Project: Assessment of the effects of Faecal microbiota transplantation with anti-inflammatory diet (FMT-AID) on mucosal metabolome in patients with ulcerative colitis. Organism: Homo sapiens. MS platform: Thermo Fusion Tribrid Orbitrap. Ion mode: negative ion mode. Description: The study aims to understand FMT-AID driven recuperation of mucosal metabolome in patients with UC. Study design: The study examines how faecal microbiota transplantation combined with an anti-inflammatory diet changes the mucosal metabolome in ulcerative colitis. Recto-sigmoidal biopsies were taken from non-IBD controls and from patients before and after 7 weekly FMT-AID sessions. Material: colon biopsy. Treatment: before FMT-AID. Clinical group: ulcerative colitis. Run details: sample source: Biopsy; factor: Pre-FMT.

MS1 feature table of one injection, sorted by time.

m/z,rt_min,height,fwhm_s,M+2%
444.2467,5.79,8.4e3,7,-
153.0556,5.79,8.2e3,36,-
335.8911,5.82,6.0e4,123,-
91.0128,5.82,4.6e4,14,-
178.9490,5.82,2.8e4,295,-
426.5611,5.82,1.9e4,41,-
119.9468,5.82,1.8e4,98,-
440.1135,5.82,1.7e4,9,-
356.1829,5.82,1.7e4,11,-
228.9603,5.82,1.6e4,187,-
174.0020,5.82,1.6e4,55,-
306.9377,5.82,1.6e4,112,-
417.1996,5.82,1.3e4,12,-
445.1942,5.82,1.3e4,14,-
128.0174,5.82,9.8e3,14,-
357.2509,5.82,9.6e3,9,-
222.9503,5.82,9.5e3,75,-
369.8611,5.82,9.1e3,55,-
262.9119,5.82,8.7e3,18,-
286.9699,5.82,8.5e3,30,-
187.9419,5.82,7.9e3,21,-
129.9756,5.85,7.2e4,123,-
380.1465,5.85,2.9e4,11,-
446.0721,5.85,2.5e4,55,-
584.3782,5.85,1.8e4,9,-
350.1360,5.85,1.6e4,21,-
246.9681,5.85,1.5e4,105,-
291.8838,5.85,1.1e4,116,-
290.1149,5.85,1.1e4,7,-
160.0403,5.85,9.8e3,7,-
560.2687,5.85,8.6e3,7,-
688.2807,5.85,8.2e3,11,-
276.0450,5.88,4.9e4,7,-
624.2640,5.88,3.6e4,9,-
297.0665,5.88,3.5e4,7,-
424.0823,5.88,2.6e4,18,-
518.2834,5.88,2.1e4,9,-
237.9304,5.88,8.4e3,53,-
277.8770,5.88,8.2e3,25,-
73.0293,5.88,8.1e3,53,-
237.9078,5.88,8.0e3,71,-
357.2146,5.91,1.0e5,11,-
403.2200,5.91,8.7e4,9,-
484.2029,5.91,4.0e4,7,-
524.2001,5.91,3.4e4,7,-
465.5831,5.91,2.6e4,107,-
758.3809,5.91,2.3e4,7,-
112.9990,5.91,2.1e4,12,-
174.9514,5.91,1.5e4,249,-
565.2266,5.91,1.1e4,7,-
328.1880,5.91,1.1e4,9,-
472.2602,5.91,8.0e3,7,-
515.2838,5.94,8.7e4,9,-
656.3630,5.94,5.2e4,11,-
478.1447,5.94,2.2e4,9,-
328.1516,5.94,1.8e4,11,-
344.1829,5.94,1.5e4,7,-
436.1840,5.94,1.3e4,7,-
220.0616,5.94,9.9e3,20,-
545.2581,5.94,9.2e3,7,-
93.0344,5.97,1.1e5,9,-
179.0349,5.97,6.1e4,39,-
342.1673,5.97,2.9e4,11,-
470.2623,5.97,2.5e4,9,-
216.0879,5.97,2.3e4,7,-
522.1844,5.97,2.0e4,7,-
327.9525,5.97,1.8e4,7,-
89.0257,5.97,1.7e4,62,-
263.1403,5.97,1.5e4,9,-
324.0232,5.97,1.5e4,7,-
190.0370,5.97,1.4e4,20,-
356.1466,5.97,1.3e4,7,-
337.0931,5.97,1.3e4,11,-
264.0127,5.97,1.0e4,110,-
138.0559,6.00,6.8e4,11,-
281.1120,6.00,4.6e4,9,-
470.1659,6.00,4.2e4,9,-
182.0458,6.00,3.1e4,12,-
369.1781,6.00,1.7e4,7,-
413.2045,6.00,1.6e4,11,-
472.2415,6.00,1.3e4,25,-
265.0832,6.00,9.0e3,12,-
221.0820,6.00,8.3e3,73,-
209.0681,6.03,6.8e4,7,-
482.0878,6.03,6.6e4,27,-
593.2217,6.03,4.3e4,9,-
91.0128,6.03,4.2e4,11,-
246.8866,6.03,2.2e4,132,-
570.2719,6.03,1.5e4,7,-
330.0655,6.03,1.4e4,34,-
614.3524,6.03,1.1e4,9,-
139.0399,6.03,1.1e4,286,-
385.8738,6.03,1.0e4,119,-
300.9024,6.03,8.9e3,84,-
458.2260,6.03,8.9e3,12,-
437.8486,6.03,8.7e3,53,-
175.9594,6.06,3.8e4,317,-
215.0827,6.06,3.4e4,9,-
232.1192,6.06,3.4e4,9,-
265.0080,6.06,1.4e4,25,-
516.2315,6.06,1.3e4,14,-
306.1461,6.06,1.3e4,7,-
718.2901,6.06,9.7e3,11,-
415.2199,6.06,8.5e3,23,-
687.4201,6.06,8.4e3,7,-
256.9553,6.09,3.3e4,210,-
353.8962,6.09,2.0e4,112,-
359.1937,6.09,1.6e4,9,-
356.1829,6.09,1.4e4,7,-
371.1938,6.09,1.4e4,11,-
502.2160,6.09,1.0e4,7,-
91.0072,6.09,9.6e3,11,-
735.3327,6.09,9.6e3,7,-
251.9763,6.09,9.2e3,32,-
227.8945,6.09,9.0e3,50,-
359.8712,6.09,8.6e3,76,-
268.8686,6.09,8.4e3,21,-
428.2880,6.09,8.3e3,7,-
427.2200,6.09,8.1e3,9,-
158.9785,6.12,5.9e4,196,-
573.2319,6.12,4.0e4,7,-
421.1731,6.12,2.8e4,11,-
112.9990,6.12,2.0e4,12,-
673.3032,6.12,2.0e4,9,-
529.2631,6.12,1.8e4,12,-
473.7238,6.12,1.6e4,9,-
189.0768,6.12,1.6e4,16,-
199.0070,6.12,1.2e4,85,-
508.8766,6.12,1.2e4,52,-
220.0650,6.15,5.5e4,11,-
125.0243,6.15,2.3e4,69,-
293.1509,6.15,2.2e4,9,-
613.3318,6.15,1.9e4,9,-
394.1620,6.15,1.4e4,11,-
295.1400,6.15,1.3e4,11,-
112.9875,6.15,1.1e4,41,-
450.5817,6.15,8.1e3,14,-
139.0035,6.15,7.9e3,52,-
249.0381,6.18,8.4e4,7,-
169.0142,6.18,5.3e4,68,-
135.0450,6.18,5.1e4,11,-
91.0126,6.18,3.5e4,18,-
203.0326,6.18,2.3e4,5,-
227.0562,6.18,2.0e4,9,-
137.0607,6.18,1.8e4,7,-
608.2686,6.18,1.4e4,7,-
226.0358,6.18,1.1e4,60,-
132.8677,6.18,1.1e4,78,-
163.0036,6.18,1.1e4,27,-
442.2785,6.18,9.6e3,7,-
176.9521,6.18,9.3e3,148,-
251.1038,6.20,5.5e4,7,-
567.1341,6.20,3.5e4,9,-
387.2251,6.20,3.0e4,12,-
211.0442,6.20,2.5e4,48,-
364.1516,6.20,1.9e4,11,-
228.0515,6.20,1.8e4,43,-
303.1022,6.20,1.7e4,7,-
709.3646,6.20,1.5e4,9,-
498.1191,6.20,1.5e4,7,-
222.9503,6.20,1.1e4,59,-
589.1143,6.20,1.0e4,16,-
243.1715,6.20,1.0e4,7,-
116.9309,6.20,9.9e3,43,-
162.9334,6.20,9.7e3,18,-
71.0136,6.20,8.4e3,132,-
421.8836,6.20,8.2e3,66,-
90.9939,6.23,4.3e4,14,-
518.2834,6.23,4.0e4,9,-
225.0620,6.23,3.3e4,9,-
678.3585,6.23,2.7e4,11,-
411.1272,6.23,2.0e4,9,-
196.0615,6.23,1.1e4,105,-
193.9519,6.23,1.0e4,194,-
151.0036,6.23,1.0e4,108,-
108.0215,6.23,8.0e3,16,-
304.9141,6.26,4.7e4,235,-
178.0509,6.26,3.4e4,12,-
500.3093,6.26,2.4e4,12,-
124.0402,6.26,2.2e4,292,-
166.9243,6.26,1.4e4,226,-
391.0419,6.26,1.3e4,25,-
369.2146,6.26,1.1e4,18,-
174.9605,6.26,9.7e3,20,-
208.0252,6.26,8.9e3,48,-
168.0019,6.26,8.3e3,48,-
178.9777,6.29,5.8e4,212,-
164.9272,6.29,4.5e4,139,-
146.9611,6.29,4.5e4,313,-
166.0509,6.29,3.9e4,57,-
233.1032,6.29,2.6e4,7,-
763.3569,6.29,1.9e4,7,-
248.0178,6.29,1.5e4,43,-
263.1403,6.29,1.3e4,9,-
749.2674,6.29,1.1e4,7,-
201.0769,6.29,1.0e4,18,-
401.2045,6.29,8.7e3,7,-
180.9732,6.32,1.3e5,320,-
252.0879,6.32,5.3e4,9,-
314.2087,6.32,5.2e4,11,-
440.1326,6.32,4.5e4,11,-
315.0966,6.32,3.7e4,9,-
152.9784,6.32,3.7e4,295,-
192.0303,6.32,3.6e4,55,-
240.0515,6.32,2.4e4,64,-
129.9362,6.32,2.2e4,87,-
222.9848,6.32,1.8e4,140,-
169.9917,6.32,1.4e4,11,-
215.9219,6.32,1.1e4,116,-
211.9181,6.32,1.0e4,132,-
424.0941,6.32,9.8e3,11,-
381.2146,6.32,9.7e3,11,-
194.9898,6.32,8.5e3,30,-
248.9001,6.32,8.3e3,78,-
112.0515,6.32,8.1e3,64,-
195.0663,6.32,7.8e3,9,-
237.0769,6.35,5.7e4,7,-
90.9941,6.35,5.0e4,12,-
242.0671,6.35,4.3e4,46,-
206.9727,6.35,4.2e4,196,-
173.9261,6.35,3.0e4,144,-
854.3914,6.35,2.6e4,7,-
136.0403,6.35,2.2e4,59,-
112.9990,6.35,2.1e4,12,-
414.2137,6.35,1.7e4,7,-
497.2731,6.35,1.4e4,11,-
732.2884,6.35,1.1e4,7,-
238.9318,6.35,9.5e3,105,-
112.9723,6.35,9.2e3,128,-
248.0777,6.35,8.6e3,68,-
203.0925,6.35,8.5e3,11,-
263.1039,6.38,5.2e4,12,-
191.9463,6.38,2.5e4,213,-
759.2996,6.38,2.4e4,9,-
688.8695,6.38,1.9e4,9,-
544.2738,6.38,1.9e4,9,-
414.2360,6.38,1.7e4,11,-
254.0672,6.38,9.4e3,48,-
581.1287,6.41,7.7e4,5,-
422.0122,6.41,6.1e4,12,-
291.0589,6.41,3.8e4,9,-
644.1244,6.41,3.7e4,5,-
426.0356,6.41,3.2e4,7,-
580.2563,6.41,2.2e4,12,-
407.9965,6.41,1.9e4,9,-
559.3101,6.41,1.2e4,9,-
192.9935,6.41,9.2e3,11,-
290.0717,6.44,2.8e4,9,-
485.1139,6.44,2.7e4,9,-
290.1159,6.44,2.1e4,7,-
442.2674,6.44,1.7e4,11,-
601.2956,6.47,6.6e4,11,-
318.1459,6.47,1.6e4,9,-
112.9878,6.47,1.1e4,39,-
262.9119,6.47,8.7e3,52,-
148.0403,6.50,4.1e4,59,-
90.9934,6.50,2.9e4,9,-
180.0666,6.50,2.7e4,100,-
194.0152,6.50,1.9e4,7,-
194.0387,6.50,1.4e4,16,-
114.9897,6.50,1.2e4,338,-
342.1672,6.50,9.3e3,9,-
173.5384,6.53,2.5e4,44,-
343.1989,6.53,2.0e4,25,-
263.0675,6.53,1.8e4,39,-
292.0440,6.53,1.3e4,43,-
358.1987,6.53,1.0e4,11,-
493.1944,6.53,1.0e4,7,-
330.2037,6.56,2.9e4,12,-
158.9409,6.56,1.2e4,60,-
241.0654,6.56,1.2e4,14,-
872.4859,6.56,1.2e4,7,-
348.1580,6.56,9.0e3,11,-
316.5319,6.56,8.2e3,43,-
139.0035,6.56,8.1e3,43,-
243.1715,6.59,3.1e4,12,-
896.4744,6.59,2.4e4,9,-
316.1880,6.59,1.9e4,18,-
898.5020,6.59,1.4e4,9,-
758.8696,6.62,4.2e4,11,-
616.3318,6.62,4.2e4,9,-
300.1931,6.62,3.6e4,14,-
194.0765,6.62,3.1e4,16,-
450.0803,6.62,2.6e4,68,-
286.1775,6.62,2.2e4,14,-
194.0501,6.65,2.7e4,30,-
606.0748,6.65,2.7e4,219,-
529.2629,6.65,1.9e4,9,-
224.0201,6.65,1.3e4,44,-
514.8934,6.65,8.4e3,76,-
342.0323,6.68,9.6e4,7,35
438.0070,6.68,8.8e4,9,-
501.1088,6.68,6.4e4,9,-
650.7918,6.68,4.2e4,9,-
327.0723,6.68,4.1e4,23,-
198.0230,6.68,3.1e4,7,-
423.9915,6.68,2.3e4,7,-
374.0430,6.68,2.0e4,11,-
276.9685,6.68,1.8e4,36,-
107.0375,6.68,1.3e4,39,-
161.0818,6.68,1.1e4,20,-
295.9711,6.68,1.0e4,34,-
325.0073,6.68,9.3e3,30,-
254.0017,6.68,8.7e3,30,-
434.1306,6.71,9.1e4,53,-
194.0512,6.71,4.3e4,37,-
411.0813,6.71,3.6e4,36,-
550.2522,6.71,2.7e4,16,-
818.8912,6.71,2.5e4,7,-
444.2467,6.71,2.2e4,11,-
165.0239,6.71,2.2e4,7,-
280.0270,6.71,2.2e4,36,-
486.2571,6.71,1.8e4,12,-
406.9559,6.71,1.6e4,37,-
176.9603,6.71,1.5e4,258,-
324.9893,6.71,1.4e4,37,-
194.7672,6.71,1.1e4,25,-
193.3286,6.71,1.1e4,20,-
272.9674,6.71,9.9e3,46,-
90.7729,6.71,9.9e3,23,-
188.0929,6.74,9.8e4,9,-
332.1254,6.74,8.1e4,7,-
338.9685,6.74,7.7e4,39,-
417.2358,6.74,6.3e4,11,-
391.9915,6.74,2.2e4,41,-
204.0701,6.74,2.1e4,9,-
388.9509,6.74,1.9e4,37,-
389.0992,6.74,1.4e4,30,-
387.2252,6.74,1.2e4,12,-
333.9639,6.74,9.5e3,34,-
456.2466,6.77,5.5e4,11,-
376.1515,6.77,4.8e4,7,-
261.1247,6.77,3.0e4,46,-
252.0047,6.77,2.5e4,39,-
428.2881,6.77,1.9e4,12,-
118.0409,6.77,1.6e4,16,-
429.2357,6.77,1.3e4,7,-
677.3158,6.77,1.3e4,7,-
246.9681,6.77,1.1e4,76,-
337.0931,6.77,1.0e4,20,-
324.0040,6.80,6.7e4,39,-
330.0209,6.80,4.8e4,39,-
195.0431,6.80,2.3e4,44,-
362.1758,6.80,2.2e4,16,-
435.1340,6.80,1.8e4,52,-
685.3064,6.80,1.8e4,7,-
194.0527,6.80,1.6e4,46,-
565.0481,6.80,1.2e4,215,-
459.9789,6.80,9.2e3,32,-
342.1674,6.80,8.2e3,9,-
345.9859,6.80,8.1e3,16,-
347.9795,6.80,8.1e3,20,-
552.2791,6.83,3.3e4,14,-
442.2309,6.83,3.2e4,7,-
194.0158,6.83,3.1e4,23,-
326.2087,6.83,3.0e4,12,-
91.0116,6.83,2.6e4,9,-
398.0084,6.83,1.6e4,41,-
193.0382,6.83,1.3e4,36,-
493.2309,6.83,1.3e4,7,-
472.2415,6.83,1.2e4,16,-
412.0844,6.83,9.0e3,25,-
531.2787,6.86,9.5e4,11,-
241.1195,6.86,8.6e4,9,-
327.1176,6.86,6.3e4,9,-
743.4067,6.86,6.1e4,7,-
194.0409,6.86,3.4e4,28,-
229.1195,6.86,2.0e4,9,-
357.2146,6.86,1.6e4,16,-
295.1069,6.86,1.2e4,9,-
306.0598,6.86,8.4e3,21,-
630.3111,6.89,3.0e4,9,-
723.3879,6.89,2.1e4,7,-
359.0556,6.89,1.7e4,9,-
243.1239,6.89,1.5e4,11,-
454.1835,6.89,1.5e4,7,-
202.1086,6.89,1.2e4,7,-
505.1943,6.89,1.2e4,16,-
678.2966,6.91,1.1e5,9,-
243.1716,6.91,5.4e4,11,-
543.2788,6.91,4.0e4,9,-
453.2333,6.91,1.3e4,9,-
463.1837,6.91,1.3e4,11,-
203.0926,6.91,1.2e4,12,-
458.2623,6.91,9.3e3,18,-
181.0505,6.91,8.6e3,14,-
293.9713,6.94,5.3e4,43,-
250.0723,6.94,4.4e4,11,-
344.1829,6.94,3.2e4,14,-
194.0417,6.94,3.0e4,11,-
603.3191,6.94,2.1e4,9,-
701.3635,6.94,1.8e4,14,-
324.0584,6.94,1.4e4,16,-
421.2227,6.94,1.1e4,7,-
488.1712,6.94,8.8e3,7,-
363.1089,6.97,5.4e4,11,-
782.3335,6.97,3.2e4,11,-
776.9113,6.97,2.5e4,7,-
154.0145,6.97,1.5e4,323,-
458.0777,6.97,1.4e4,89,-
